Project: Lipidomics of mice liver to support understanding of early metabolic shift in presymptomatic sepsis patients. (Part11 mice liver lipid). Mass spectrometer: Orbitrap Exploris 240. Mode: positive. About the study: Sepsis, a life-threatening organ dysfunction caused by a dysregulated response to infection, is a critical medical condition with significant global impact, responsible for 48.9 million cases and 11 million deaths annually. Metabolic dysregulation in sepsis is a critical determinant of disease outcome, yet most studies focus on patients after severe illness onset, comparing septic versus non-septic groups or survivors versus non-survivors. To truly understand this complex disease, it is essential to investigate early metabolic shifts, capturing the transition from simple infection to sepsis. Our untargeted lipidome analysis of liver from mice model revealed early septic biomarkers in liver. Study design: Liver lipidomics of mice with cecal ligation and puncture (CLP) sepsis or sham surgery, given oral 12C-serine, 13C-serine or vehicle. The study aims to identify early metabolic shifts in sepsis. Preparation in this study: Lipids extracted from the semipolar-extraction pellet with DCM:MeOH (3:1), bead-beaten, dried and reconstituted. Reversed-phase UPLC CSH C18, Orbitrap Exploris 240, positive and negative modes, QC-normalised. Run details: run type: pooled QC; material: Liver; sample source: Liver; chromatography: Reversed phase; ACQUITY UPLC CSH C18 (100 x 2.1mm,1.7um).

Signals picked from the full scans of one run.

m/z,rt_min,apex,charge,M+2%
699.503,5.70,3.2e5,-,-
923.497,5.70,2.0e5,1,-
371.240,5.72,3.9e5,-,-
844.443,5.72,2.1e5,-,-
835.533,5.72,2.1e5,1,-
802.536,5.72,2.0e5,1,-
556.442,5.72,1.8e5,-,-
812.523,5.73,7.9e5,1,18
822.461,5.73,4.3e5,1,-
742.244,5.75,1.6e6,1,48
714.215,5.75,3.5e5,1,49
836.199,5.76,5.8e5,1,74
741.205,5.76,1.9e5,1,-
864.231,5.77,2.8e5,1,63
826.535,5.78,2.3e5,1,-
790.575,5.80,4.5e5,-,-
912.197,5.82,1.1e6,1,71
940.228,5.82,4.9e5,1,86
840.589,5.82,3.4e5,-,-
954.243,5.82,2.0e5,1,67
968.260,5.84,5.2e5,1,92
791.579,5.85,2.6e5,-,-
654.247,5.87,5.6e5,1,45
371.101,5.87,4.5e5,1,18
698.556,5.87,3.5e5,1,14
720.538,5.87,2.7e5,1,-
810.528,5.88,8.6e5,1,-
878.575,5.88,5.6e5,1,-
776.559,5.88,3.9e5,1,18
721.585,5.90,4.7e5,1,11
760.512,5.92,5.8e5,1,-
517.903,5.92,2.4e5,2,-
834.601,5.93,4.4e5,1,21
385.347,5.95,7.1e5,1,-
790.211,5.96,8.1e5,1,58
762.180,5.97,1.3e6,1,65
805.227,5.97,2.2e5,1,41
804.225,5.97,2.2e5,-,-
593.158,5.98,3.0e5,1,42
779.539,5.98,2.6e5,-,-
